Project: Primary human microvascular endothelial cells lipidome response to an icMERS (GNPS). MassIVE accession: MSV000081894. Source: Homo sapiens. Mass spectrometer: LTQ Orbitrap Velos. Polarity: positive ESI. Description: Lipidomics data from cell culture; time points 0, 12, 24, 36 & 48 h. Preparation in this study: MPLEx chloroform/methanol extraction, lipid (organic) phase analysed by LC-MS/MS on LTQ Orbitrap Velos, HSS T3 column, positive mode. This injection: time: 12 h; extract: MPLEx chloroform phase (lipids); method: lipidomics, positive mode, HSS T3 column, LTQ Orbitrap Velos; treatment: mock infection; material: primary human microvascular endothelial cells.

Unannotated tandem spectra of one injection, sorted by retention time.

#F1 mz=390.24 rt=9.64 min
"223.0929","4"  "306.1990","100"
"307.1426","17"  "362.2162","6"
"372.2887","4"

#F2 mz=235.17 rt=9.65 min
"97.1155","32"  "113.0767","20"
"135.1030","35"  "137.0865","16"
"149.1279","17"  "151.1006","34"
"161.1182","15"  "165.1012","64"
"175.1146","21"  "179.1299","51"
"189.1672","17"  "193.1331","19"
"207.1367","17"  "217.1556","100"

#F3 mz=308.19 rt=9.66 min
"102.0907","6"  "207.1118","100"
"224.1384","61"  "225.1221","3"
"290.1852","7"  "291.1691","4"

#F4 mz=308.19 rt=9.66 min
"207.1020","100"  "224.1114","44"
"225.1856","9"  "272.2276","5"
"290.2101","29"  "291.1761","21"

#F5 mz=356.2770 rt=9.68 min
"227.1087","100"  "234.1288","4"
"300.2360","5"  "320.2785","5"
"338.3838","23"  "339.2649","73"
"356.2741","19"

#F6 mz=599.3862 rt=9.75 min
"159.0442","7"  "166.1877","5"
"184.1461","22"  "216.0970","100"
"298.1685","85"  "302.1852","38"
"385.2260","54"  "416.2592","55"
"467.3312","88"  "468.3370","5"
"499.3664","19"  "538.3704","5"
"581.4251","12"  "582.3989","11"

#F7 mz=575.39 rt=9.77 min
"515.3860","25"  "557.7711","11"
"558.4225","100"  "559.4039","16"

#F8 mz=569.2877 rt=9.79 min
"135.0746","28"  "173.0353","5"
"265.1926","17"  "283.2839","6"
"285.1476","51"  "325.1823","49"
"327.2092","26"  "457.3197","5"
"486.3766","6"  "497.2239","9"
"551.3657","11"  "552.4045","7"
"560.4492","100"  "561.4949","7"

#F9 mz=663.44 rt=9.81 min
"551.2900","8"  "603.4195","60"
"607.4205","45"  "646.3832","100"

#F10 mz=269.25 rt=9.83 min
"109.1157","32"  "123.1544","27"
"127.0998","31"  "137.1356","22"
"149.1057","8"  "163.1930","9"
"177.2002","9"  "191.1821","14"
"209.1592","8"  "213.1370","10"
"223.2122","12"  "225.1891","11"
"233.2253","91"  "251.2477","100"

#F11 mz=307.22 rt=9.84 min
"109.1063","4"  "123.1664","5"
"149.0705","4"  "193.1712","4"
"207.1113","14"  "224.1563","8"
"229.1973","5"  "231.1548","4"
"243.2730","5"  "249.2200","5"
"251.2165","4"  "261.2787","5"
"271.2233","19"  "289.2292","100"

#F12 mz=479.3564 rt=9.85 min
"102.1276","4"  "128.1222","3"
"147.0070","3"  "193.0608","5"
"216.2141","3"  "285.6864","3"
"287.7113","4"  "306.7087","3"
"308.1953","70"  "364.4516","3"
"370.4157","4"  "374.2409","40"
"392.2523","100"  "423.1275","8"

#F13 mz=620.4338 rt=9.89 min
"121.0640","20"  "133.0852","100"
"134.0885","22"  "147.0800","13"
"165.0902","27"  "166.0934","9"
"177.1113","28"  "202.1071","7"
"209.1166","8"  "233.1888","29"
"234.1926","27"  "277.2149","50"
"278.2181","60"  "565.2098","10"

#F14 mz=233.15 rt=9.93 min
"107.0711","9"  "109.1264","9"
"111.1284","7"  "135.0846","43"
"149.1069","67"  "159.1613","7"
"163.1008","60"  "173.1351","9"
"177.1280","47"  "187.2035","12"
"189.1514","9"  "191.1144","29"
"205.1685","36"  "215.1535","100"

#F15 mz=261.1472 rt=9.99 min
"139.0748","12"  "149.0592","10"
"173.0952","9"  "175.1111","9"
"177.0902","9"  "187.1111","13"
"191.1059","11"  "201.1266","23"
"205.0850","13"  "215.1422","94"
"219.1007","8"  "243.1369","66"
"243.1734","11"  "261.1472","100"

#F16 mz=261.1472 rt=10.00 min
"135.0412","6"  "139.1471","15"
"149.0135","10"  "175.1056","14"
"177.0643","7"  "191.0747","21"
"201.1325","12"  "203.1364","6"
"205.1024","25"  "215.1512","82"
"219.1159","13"  "233.1544","20"
"243.1339","100"  "261.1466","16"

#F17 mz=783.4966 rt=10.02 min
"374.3466","13"  "391.2256","11"
"392.3513","100"  "393.2730","3"
"697.6230","4"  "748.5511","5"
"754.1249","3"  "765.3820","8"
"766.4163","12"  "767.1750","4"

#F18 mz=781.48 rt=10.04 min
"390.3144","100"  "694.7283","6"
"717.5120","9"  "721.6576","7"
"723.6069","5"  "736.6058","11"
"737.5958","5"  "745.5429","7"
"751.0002","6"  "751.6731","13"
"763.5940","50"  "764.5583","31"
"772.9391","20"  "773.7573","6"

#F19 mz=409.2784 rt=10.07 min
"185.2315","5"  "223.0765","4"
"311.2423","4"  "321.3137","6"
"335.2688","6"  "349.1617","10"
"351.3022","5"  "356.2758","4"
"363.2941","13"  "373.3622","11"
"374.2751","8"  "375.2443","5"
"391.3059","100"  "392.2291","37"

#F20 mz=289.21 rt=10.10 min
"149.0944","4"  "215.1629","3"
"229.2628","6"  "231.2213","4"
"233.1857","6"  "243.2462","13"
"247.2142","3"  "253.2370","9"
"261.3037","5"  "271.2165","100"

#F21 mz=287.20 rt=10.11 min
"135.0797","1"  "149.0592","5"
"213.1264","2"  "217.1211","2"
"217.1579","1"  "227.1422","2"
"227.1779","1"  "229.1575","2"
"231.1371","3"  "241.1939","2"
"245.1889","3"  "259.2042","2"
"269.1890","11"  "287.1991","100"

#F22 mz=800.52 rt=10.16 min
"255.2231","6"  "256.2920","5"
"409.3971","7"  "610.5554","8"
"672.6540","8"  "747.8802","7"
"764.7622","11"  "765.6896","21"
"768.5257","7"  "770.5170","16"
"782.4542","18"  "783.4393","100"
"784.4206","8"  "791.7350","63"

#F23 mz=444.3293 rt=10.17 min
"121.0641","33"  "133.0853","51"
"147.0799","8"  "165.0903","51"
"177.1114","10"  "209.1162","25"
"227.1266","7"  "233.1889","16"
"271.1526","6"  "277.2150","28"
"315.1787","100"  "321.2406","3"
"427.3033","10"

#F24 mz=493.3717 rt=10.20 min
"102.1163","84"  "392.2581","100"
"433.2363","3"  "435.3569","3"
"448.3726","6"  "475.4028","14"
"476.4438","16"  "484.7979","5"
"493.3654","56"

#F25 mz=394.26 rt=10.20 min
"308.1954","16"  "309.1986","43"
"310.2009","100"  "374.2413","6"
"376.2478","76"  "394.2585","85"

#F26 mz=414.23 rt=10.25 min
"313.2357","11"  "314.2213","15"
"351.3171","20"  "354.4036","10"
"356.2437","11"  "357.2989","9"
"358.2635","8"  "369.3059","58"
"378.3663","9"  "379.3269","16"
"395.2947","13"  "396.2891","70"
"397.2617","100"  "405.9447","13"

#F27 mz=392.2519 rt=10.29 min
"207.1120","5"  "308.1954","100"
"374.2421","40"  "392.2526","20"

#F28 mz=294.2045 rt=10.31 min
"221.1603","80"  "277.2100","100"

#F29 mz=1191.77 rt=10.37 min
"586.2636","49"  "652.5767","34"
"762.2908","39"  "763.5753","37"
"775.3675","33"  "811.5307","41"
"814.5550","97"  "871.5278","62"
"889.9125","67"  "998.5378","42"
"1128.3898","37"  "1131.7185","100"
"1173.9750","47"  "1174.8254","98"

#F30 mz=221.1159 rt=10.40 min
"125.0591","1"  "137.0592","6"
"147.0800","1"  "151.0745","1"
"151.1110","1"  "161.0952","1"
"165.0539","23"  "165.0911","1"
"175.1111","2"  "179.1059","10"
"193.1215","12"  "203.1058","1"
"203.1420","1"  "221.1164","100"

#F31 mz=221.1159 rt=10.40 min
"163.1627","4"  "165.0423","100"
"179.1343","5"  "193.1158","14"
"203.1133","28"

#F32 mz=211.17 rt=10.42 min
"97.1129","13"  "109.1072","24"
"123.1285","24"  "127.1372","18"
"137.0822","12"  "141.0730","20"
"147.1013","5"  "151.1802","7"
"155.0453","19"  "165.2009","100"
"169.1803","6"  "175.1561","8"
"193.1582","43"

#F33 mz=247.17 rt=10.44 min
"107.0503","15"  "125.1128","8"
"135.0943","7"  "149.1213","11"
"163.1808","9"  "175.1300","6"
"177.1090","51"  "187.1564","5"
"189.1671","10"  "191.1120","69"
"201.1530","6"  "203.1651","7"
"219.2465","12"  "229.1645","100"

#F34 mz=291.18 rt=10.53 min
"149.0359","7"  "151.1736","21"
"169.1111","25"  "179.0585","12"
"207.2375","6"  "221.2007","28"
"231.2060","5"  "234.2588","6"
"235.1173","58"  "245.2630","10"
"247.1981","5"  "249.2762","5"
"255.3134","9"  "273.2277","100"

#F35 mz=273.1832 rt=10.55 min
"135.1342","4"  "149.0504","7"
"151.0920","3"  "163.1952","3"
"189.1583","5"  "199.1756","3"
"203.1232","5"  "215.1569","9"
"217.1156","27"  "229.2306","3"
"231.1353","5"  "245.2417","7"
"255.1776","100"  "256.1964","4"

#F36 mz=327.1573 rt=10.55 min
"98.9835","5"  "135.0798","3"
"149.0592","9"  "153.0693","5"
"177.0538","5"  "177.0902","4"
"205.0851","43"  "221.1502","5"
"233.0356","7"  "251.0457","3"
"253.0848","3"  "263.1054","3"
"281.1160","15"  "309.1471","100"

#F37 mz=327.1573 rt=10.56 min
"149.1276","3"  "205.0689","25"
"250.9643","5"  "267.2422","4"
"271.1367","3"  "291.1981","8"
"309.1559","100"  "327.1577","13"

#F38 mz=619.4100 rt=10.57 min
"121.0641","14"  "131.0695","8"
"133.0853","100"  "165.0901","27"
"177.1113","46"  "209.1161","17"
"221.1368","11"  "233.1889","25"
"277.2149","89"  "321.2409","27"
"359.2046","9"  "403.2281","8"
"447.2566","57"  "559.3815","78"

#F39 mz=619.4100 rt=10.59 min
"559.3625","48"  "601.7930","11"
"602.4177","100"  "603.4125","4"

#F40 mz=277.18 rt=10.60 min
"155.1060","2"  "165.0538","8"
"193.1213","2"  "221.1162","65"
"277.1784","100"

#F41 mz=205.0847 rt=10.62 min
"97.1343","3"  "107.0560","4"
"109.1175","8"  "121.1223","7"
"135.0768","36"  "149.0563","100"
"163.1600","23"  "177.1805","5"
"187.2045","15"

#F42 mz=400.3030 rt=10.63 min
"199.0857","5"  "299.1537","17"
"300.1918","30"  "383.2698","100"

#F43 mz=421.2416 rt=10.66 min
"319.2057","100"  "337.1815","17"
"375.2453","8"  "376.2615","20"
"403.3219","4"

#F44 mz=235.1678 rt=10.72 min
"97.1006","4"  "135.0798","7"
"137.0591","5"  "147.0799","4"
"149.0591","4"  "151.0746","17"
"161.0954","6"  "165.0903","26"
"175.1110","6"  "179.1058","11"
"193.1214","4"  "207.1733","4"
"217.1579","8"  "235.1685","100"

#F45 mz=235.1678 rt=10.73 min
"83.0953","18"  "97.1271","31"
"113.0768","23"  "135.0941","44"
"137.0791","17"  "151.1096","42"
"161.1783","14"  "165.1240","71"
"175.1639","19"  "179.1324","49"
"189.1608","14"  "193.1277","23"
"207.1689","22"  "217.1667","100"

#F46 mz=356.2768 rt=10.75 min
"227.1693","100"  "234.1193","4"
"320.3441","8"  "339.2575","74"

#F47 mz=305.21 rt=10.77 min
"109.1005","8"  "121.1006","12"
"123.1163","56"  "127.0748","11"
"135.0799","10"  "137.1320","12"
"149.0592","44"  "155.1425","9"
"165.1266","13"  "177.0902","8"
"183.1373","20"  "241.1574","10"
"287.1995","30"  "305.2094","100"

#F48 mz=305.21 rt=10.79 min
"123.1206","32"  "127.1233","6"
"149.0876","10"  "165.1649","18"
"183.1532","60"  "231.2610","6"
"241.2138","8"  "245.2213","10"
"247.2375","7"  "249.1172","6"
"259.2401","18"  "269.2192","14"
"287.2464","100"  "288.2684","7"

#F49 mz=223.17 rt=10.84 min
"139.0749","2"  "152.0835","1"
"153.0905","2"  "167.1061","2"
"207.0318","1"  "223.1684","100"

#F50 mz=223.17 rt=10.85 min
"121.1400","6"  "123.1394","7"
"139.0930","13"  "147.1276","11"
"149.1571","12"  "153.1255","11"
"163.1440","6"  "166.1799","6"
"167.0992","26"  "177.2301","10"
"187.2389","7"  "195.2231","8"
"205.1918","100"  "207.0367","8"

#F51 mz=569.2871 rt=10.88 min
"135.0702","26"  "173.1160","5"
"265.0851","15"  "283.1762","5"
"285.1533","47"  "325.1746","53"
"327.2091","22"  "457.1693","5"
"486.2895","6"  "497.1327","9"
"551.4227","9"  "552.3998","7"
"560.2750","100"  "560.9874","33"

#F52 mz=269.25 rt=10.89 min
"95.1127","6"  "109.0894","32"
"123.1264","30"  "127.0880","31"
"137.0911","18"  "163.1407","11"
"177.2238","9"  "191.1665","14"
"211.1511","7"  "213.1983","9"
"225.1635","11"  "227.2057","8"
"233.2026","100"  "251.2026","65"

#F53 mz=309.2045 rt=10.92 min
"109.1006","6"  "115.0383","26"
"121.1005","5"  "135.0795","5"
"165.0538","9"  "175.1113","5"
"179.1062","4"  "193.1214","12"
"197.0801","6"  "203.1058","5"
"221.1162","100"  "253.1423","95"
"277.1790","5"  "309.2034","33"

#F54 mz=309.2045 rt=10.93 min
"115.0129","7"  "123.1076","3"
"161.1133","4"  "193.1497","4"
"221.1027","62"  "231.2716","3"
"251.1734","5"  "253.1316","100"
"253.7359","3"  "263.2726","10"
"273.2349","11"  "277.1244","50"
"291.2174","50"  "292.1731","3"

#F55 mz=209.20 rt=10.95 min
"123.1478","3"  "125.1435","8"
"137.0968","4"  "149.1277","41"
"151.1574","12"  "167.1976","24"
"191.1391","100"

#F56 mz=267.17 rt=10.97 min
"99.0019","8"  "155.0192","21"
"209.1800","7"  "211.0724","100"
"231.1745","9"  "249.1732","20"

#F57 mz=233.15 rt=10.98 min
"107.1023","11"  "109.1393","14"
"121.1225","10"  "135.0750","62"
"137.1585","13"  "149.0964","63"
"163.1532","100"  "175.0440","17"
"177.1224","59"  "187.1915","15"
"189.1411","9"  "191.1769","35"
"205.2459","43"  "215.1501","84"

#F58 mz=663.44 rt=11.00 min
"551.4619","6"  "603.4499","58"
"607.4273","38"  "646.4305","100"
"655.2769","5"

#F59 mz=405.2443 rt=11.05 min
"169.1329","10"  "170.1407","36"
"291.1929","21"  "303.1800","100"
"321.1906","10"  "375.2497","62"

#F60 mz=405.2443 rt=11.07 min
"169.2163","4"  "170.1566","11"
"303.2276","100"  "375.2954","82"
"387.3235","7"

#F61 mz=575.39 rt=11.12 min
"515.3659","23"  "558.3719","100"
"559.4008","11"

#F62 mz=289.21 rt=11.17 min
"149.1115","4"  "163.1939","3"
"167.1346","16"  "215.1584","5"
"219.1331","3"  "227.2239","3"
"229.1708","8"  "231.1752","6"
"233.1295","8"  "243.2336","13"
"247.1951","4"  "253.1942","11"
"261.2353","4"  "271.2048","100"

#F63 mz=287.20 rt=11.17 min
"149.0591","6"  "191.1420","2"
"203.1058","2"  "213.1262","2"
"217.1215","2"  "217.1578","2"
"227.1417","2"  "229.1576","2"
"231.1367","2"  "241.1943","2"
"245.1890","2"  "259.2044","2"
"269.1888","12"  "287.1990","100"

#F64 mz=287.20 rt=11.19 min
"149.1079","11"  "165.2060","6"
"191.2389","7"  "203.1682","5"
"217.2469","7"  "227.1133","16"
"229.1629","9"  "231.1594","14"
"241.1949","16"  "243.1615","8"
"245.2181","10"  "259.2386","16"
"269.1747","100"  "270.2351","7"

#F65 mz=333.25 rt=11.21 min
"135.1434","11"  "149.0928","28"
"183.0927","10"  "189.2038","19"
"211.1187","9"  "233.1843","24"
"255.1771","8"  "259.2013","15"
"275.2165","9"  "277.1335","10"
"287.2504","23"  "297.2554","7"
"305.2177","11"  "315.2164","100"

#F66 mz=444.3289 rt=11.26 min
"121.0641","34"  "133.0853","54"
"147.0797","7"  "165.0903","49"
"177.1113","10"  "209.1163","25"
"227.1268","7"  "233.1890","18"
"271.1526","6"  "277.2150","31"
"315.1787","100"  "427.3031","10"

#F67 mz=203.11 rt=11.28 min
"133.0641","3"  "135.0798","7"
"147.0798","4"  "161.0954","100"
"175.0750","6"  "175.1111","34"

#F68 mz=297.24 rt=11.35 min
"95.0848","18"  "109.1006","35"
"121.1005","17"  "123.1163","26"
"135.1162","15"  "137.0955","25"
"149.1318","19"  "151.1475","15"
"165.1629","14"  "233.2253","15"
"251.2357","47"  "261.2206","19"
"279.2304","100"  "297.2382","19"

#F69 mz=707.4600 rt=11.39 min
"647.4961","84"  "690.4901","100"
"691.5157","23"  "698.9688","4"

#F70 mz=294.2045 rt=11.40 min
"161.0952","14"  "165.0537","4"
"175.1108","3"  "203.1057","38"
"221.1162","100"

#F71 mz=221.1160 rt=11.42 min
"137.0592","2"  "147.0799","3"
"151.0747","3"  "161.0955","2"
"165.0539","41"  "165.0906","3"
"175.1109","2"  "179.1059","31"
"193.1215","3"  "203.1060","3"
"203.1423","3"  "221.1165","100"

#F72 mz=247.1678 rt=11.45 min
"125.0956","3"  "135.0798","4"
"149.0592","8"  "149.0955","4"
"163.0746","3"  "163.1112","6"
"173.0954","3"  "175.1111","2"
"177.0902","28"  "191.1059","18"
"201.1266","7"  "203.1422","4"
"229.1577","14"  "247.1681","100"

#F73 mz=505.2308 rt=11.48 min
"105.0691","100"  "119.0490","12"
"143.1236","4"  "161.8320","3"
"227.1996","28"  "233.2464","4"
"365.8590","4"  "393.2787","26"
"430.3879","4"  "467.3468","11"

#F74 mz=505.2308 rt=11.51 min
"227.1883","34"  "383.2678","17"
"393.2906","49"  "399.0936","14"
"418.4496","14"  "445.4060","14"
"447.4593","25"  "459.4931","20"
"467.5062","48"  "469.3184","18"
"486.4427","12"  "487.3466","100"
"488.3474","33"  "496.5897","14"

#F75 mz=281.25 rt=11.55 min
"123.1223","11"  "137.1816","6"
"145.0889","13"  "149.1878","6"
"151.1699","6"  "169.2089","5"
"205.2407","6"  "207.0602","17"
"221.2487","5"  "223.2001","11"
"225.0940","7"  "235.2356","7"
"245.2482","26"  "263.2431","100"

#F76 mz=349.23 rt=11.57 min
"123.1308","8"  "133.0171","6"
"191.1902","5"  "195.0720","11"
"199.1635","7"  "249.1647","8"
"279.2073","15"  "291.3180","12"
"293.2846","5"  "303.3080","12"
"313.3395","6"  "321.3588","8"
"331.2572","100"  "332.2737","11"

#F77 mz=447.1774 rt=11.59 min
"141.0954","34"  "179.0751","12"
"219.0432","17"  "233.1427","20"
"251.1380","21"  "279.0731","13"
"289.0845","51"  "307.1960","25"
"341.0902","100"  "355.1559","25"
"429.3614","61"  "430.3452","62"
"431.2320","13"  "438.4091","88"

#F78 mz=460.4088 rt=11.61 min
"140.1212","12"  "321.2933","27"
"347.3945","9"  "348.3239","100"
"349.3090","5"  "442.3638","6"
"443.3215","7"

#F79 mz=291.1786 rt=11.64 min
"151.0383","12"  "169.1859","16"
"179.0284","32"  "235.1783","100"
"245.3102","4"  "255.1787","8"
"273.1872","59"

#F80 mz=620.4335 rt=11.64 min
"121.0641","22"  "131.0697","7"
"133.0853","100"  "147.0798","14"
"165.0903","32"  "177.1113","28"
"191.1059","6"  "209.1161","14"
"221.1374","5"  "233.1889","51"
"259.2043","7"  "277.2149","95"
"321.2411","10"  "491.2832","6"

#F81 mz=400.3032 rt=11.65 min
"98.9837","9"  "101.0954","12"
"102.0986","8"  "121.0645","11"
"124.9985","6"  "133.0847","9"
"143.0096","28"  "165.0895","13"
"199.0721","100"  "200.0756","46"
"271.1522","28"  "299.1576","12"
"300.1631","18"  "344.1277","6"

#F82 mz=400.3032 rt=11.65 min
"199.0590","5"  "299.1892","16"
"300.2005","30"  "383.2898","100"

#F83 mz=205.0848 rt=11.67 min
"121.1139","8"  "123.1175","3"
"135.1689","36"  "149.0662","100"
"161.1592","5"  "163.1953","30"
"177.1294","11"  "187.2171","17"
"203.1355","3"

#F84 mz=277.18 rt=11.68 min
"149.0967","6"  "155.1660","11"
"163.1928","5"  "165.1200","11"
"179.1198","3"  "193.0810","3"
"203.1263","5"  "219.1601","44"
"221.1495","100"  "231.2368","3"
"233.2755","9"  "241.2549","3"
"259.1907","44"

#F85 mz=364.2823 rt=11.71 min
"154.1953","7"  "169.1725","7"
"234.2630","7"  "253.1674","7"
"262.2395","10"  "291.2849","15"
"304.1938","19"  "305.3609","7"
"306.2716","11"  "308.2768","15"
"319.3338","33"  "332.3162","10"
"346.2839","100"  "347.2850","65"

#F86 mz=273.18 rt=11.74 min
"135.1801","4"  "149.0923","8"
"163.1347","5"  "173.1907","4"
"199.2040","4"  "203.2038","5"
"213.2014","4"  "215.1322","6"
"217.1705","31"  "229.2403","4"
"231.1750","4"  "245.2138","9"
"255.2041","100"  "256.2520","5"

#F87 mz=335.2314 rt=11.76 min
"119.1365","9"  "123.0700","9"
"133.0816","13"  "177.2113","12"
"195.0879","53"  "223.2080","10"
"229.1991","19"  "233.2344","10"
"265.1313","47"  "277.2691","9"
"289.3479","10"  "299.2910","10"
"303.2605","38"  "317.2734","100"

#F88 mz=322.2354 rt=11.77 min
"149.1326","6"  "220.0735","26"
"234.1397","12"  "235.2323","8"
"262.2550","10"  "264.3061","8"
"266.1345","6"  "277.2902","13"
"286.2706","13"  "287.2551","10"
"290.2279","7"  "294.3306","5"
"304.2371","100"  "305.2314","52"

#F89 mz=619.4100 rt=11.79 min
"559.3883","48"  "601.8041","11"
"602.4193","100"  "610.8508","3"

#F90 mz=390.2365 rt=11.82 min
"223.0741","4"  "306.1859","100"
"307.1153","17"  "362.2102","6"

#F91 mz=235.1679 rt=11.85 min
"97.1006","4"  "123.0435","4"
"137.0592","6"  "147.0799","4"
"151.0748","14"  "161.0955","6"
"165.0904","23"  "175.1110","4"
"179.1059","10"  "189.1632","3"
"193.1215","5"  "207.1734","4"
"217.1578","8"  "235.1683","100"
